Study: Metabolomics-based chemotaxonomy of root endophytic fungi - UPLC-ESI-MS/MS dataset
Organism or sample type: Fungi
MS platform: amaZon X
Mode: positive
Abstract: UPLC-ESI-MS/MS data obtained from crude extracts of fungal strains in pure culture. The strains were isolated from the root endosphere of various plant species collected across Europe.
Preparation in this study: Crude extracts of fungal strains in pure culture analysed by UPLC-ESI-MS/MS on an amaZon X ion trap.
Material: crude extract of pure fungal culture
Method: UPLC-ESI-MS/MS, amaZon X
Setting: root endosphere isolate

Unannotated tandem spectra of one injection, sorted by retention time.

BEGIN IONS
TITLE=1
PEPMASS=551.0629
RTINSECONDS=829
177.959 5
188.866 8
231.052 5
285.146 3
296.138 10
298.187 100
299.163 28
311.053 4
466.773 12
467.928 4
479.053 15
507.178 4
END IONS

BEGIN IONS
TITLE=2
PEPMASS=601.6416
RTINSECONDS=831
178.959 27
285.053 17
313.021 12
313.242 83
320.958 12
338.895 11
344.022 30
358.178 31
383.198 3
387.017 7
415.022 30
427.020 12
431.991 33
437.053 16
438.085 28
447.085 51
477.085 32
500.292 3
504.198 3
508.334 24
518.928 28
519.306 40
521.184 14
534.053 34
544.240 11
558.354 3
558.990 24
582.236 100
583.088 32
583.523 32
584.428 22
585.292 3
END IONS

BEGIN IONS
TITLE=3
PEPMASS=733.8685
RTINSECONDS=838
257.055 14
274.049 10
275.139 21
280.205 8
300.866 7
310.780 9
318.147 6
330.235 14
339.147 6
360.178 8
427.052 16
457.365 6
462.897 6
498.459 6
512.178 8
526.386 15
536.504 29
554.380 100
555.396 24
556.346 12
557.327 12
571.985 7
572.557 7
573.251 19
607.459 6
633.254 9
652.198 10
652.869 9
662.053 15
666.210 7
689.289 7
701.772 9
714.221 11
715.417 7
716.550 25
717.503 9
END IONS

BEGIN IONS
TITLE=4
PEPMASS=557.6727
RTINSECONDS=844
177.959 26
263.830 5
275.928 14
279.006 51
285.115 12
295.958 6
305.147 31
371.170 37
393.022 9
427.114 7
429.022 37
430.335 16
441.145 7
442.021 14
466.486 3
510.356 29
513.085 39
526.303 5
538.353 100
539.297 33
541.334 6
END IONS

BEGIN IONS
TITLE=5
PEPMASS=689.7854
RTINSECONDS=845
324.178 22
347.209 28
396.209 41
404.045 25
409.241 34
423.085 87
433.131 25
435.106 84
447.116 35
461.012 34
492.835 28
499.210 37
517.179 52
535.308 61
546.273 29
563.152 51
564.147 22
571.366 21
573.428 35
575.241 28
587.209 23
607.287 100
609.315 61
615.427 21
617.238 44
620.588 27
621.277 28
628.178 20
642.444 22
645.328 62
653.294 43
655.428 37
661.367 33
671.331 46
672.318 94
673.533 43
END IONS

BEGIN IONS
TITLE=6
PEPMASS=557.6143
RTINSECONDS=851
193.990 16
227.110 5
234.823 2
251.010 2
278.095 28
279.046 63
302.080 6
323.866 7
457.083 11
474.896 8
499.272 29
512.272 19
514.393 3
538.310 100
539.444 51
540.459 36
555.506 20
END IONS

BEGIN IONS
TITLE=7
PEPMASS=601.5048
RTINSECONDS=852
180.022 26
211.115 12
236.218 17
254.959 12
264.115 24
266.834 18
270.083 16
295.052 76
323.927 12
326.303 18
332.960 23
357.053 12
386.991 13
389.057 76
392.054 50
408.053 46
415.022 34
420.303 33
425.115 12
426.209 44
459.178 14
462.178 25
515.115 19
518.887 78
519.325 33
520.193 13
525.241 35
543.335 30
554.241 38
555.053 26
555.373 16
582.548 100
583.492 33
584.324 16
585.154 23
599.459 18
END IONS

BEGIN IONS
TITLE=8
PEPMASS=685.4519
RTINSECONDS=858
216.053 42
250.808 27
250.960 12
286.835 16
292.022 15
344.188 79
353.085 14
371.180 18
393.123 18
413.012 39
415.977 45
449.084 15
463.202 34
467.155 14
483.209 17
487.178 12
503.178 20
515.116 17
553.241 15
558.960 25
583.209 24
599.335 11
605.285 14
611.897 41
616.486 24
622.209 13
623.221 41
628.365 19
639.270 53
640.085 33
640.378 58
666.270 33
667.116 69
667.519 46
669.483 50
683.532 100
END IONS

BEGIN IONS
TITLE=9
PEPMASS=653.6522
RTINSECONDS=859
241.085 46
283.085 19
286.991 19
295.053 19
317.005 43
373.051 26
373.238 19
398.463 16
399.173 25
399.991 22
421.240 19
433.990 16
451.772 20
455.053 14
464.178 40
508.366 42
510.116 18
527.147 16
552.366 19
563.116 16
573.272 19
579.271 16
581.241 34
589.233 30
593.397 14
597.147 24
598.365 27
606.903 14
607.173 23
608.147 15
617.341 26
617.533 42
618.239 14
619.421 100
634.428 23
635.642 29
END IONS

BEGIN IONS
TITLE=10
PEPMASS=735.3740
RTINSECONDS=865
276.909 2
385.140 27
386.105 5
501.208 78
502.208 30
503.093 7
515.174 6
517.216 6
518.754 6
519.204 51
520.201 24
521.180 3
533.060 3
534.125 4
634.967 2
635.388 5
652.617 4
653.303 100
654.288 48
655.335 9
731.510 7
732.528 3
733.417 7
733.792 2
END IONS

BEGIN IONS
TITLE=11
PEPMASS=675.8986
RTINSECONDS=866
284.956 18
367.014 4
376.029 6
376.416 6
388.991 100
390.051 24
391.015 8
392.927 6
418.945 100
419.940 18
433.091 7
476.954 6
477.171 4
489.993 5
495.123 77
496.130 11
501.116 4
541.186 76
541.341 22
542.284 20
543.213 15
549.005 5
591.272 4
593.225 6
605.432 5
611.404 4
612.359 5
615.468 18
645.325 14
646.292 13
655.678 7
657.370 53
658.212 19
658.419 9
660.232 11
673.383 7
END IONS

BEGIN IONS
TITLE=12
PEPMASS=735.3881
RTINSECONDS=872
276.006 9
277.304 10
311.303 22
315.897 16
326.021 10
379.977 24
386.178 14
435.084 14
458.116 9
465.053 11
466.303 11
476.991 19
481.115 10
483.292 16
496.096 9
501.116 19
502.185 20
519.057 28
520.200 16
527.114 29
537.058 15
552.991 19
556.278 14
587.366 18
651.303 12
654.269 100
654.601 11
655.398 43
656.397 12
663.327 17
703.522 12
704.365 11
708.272 14
710.178 21
715.615 9
733.417 80
END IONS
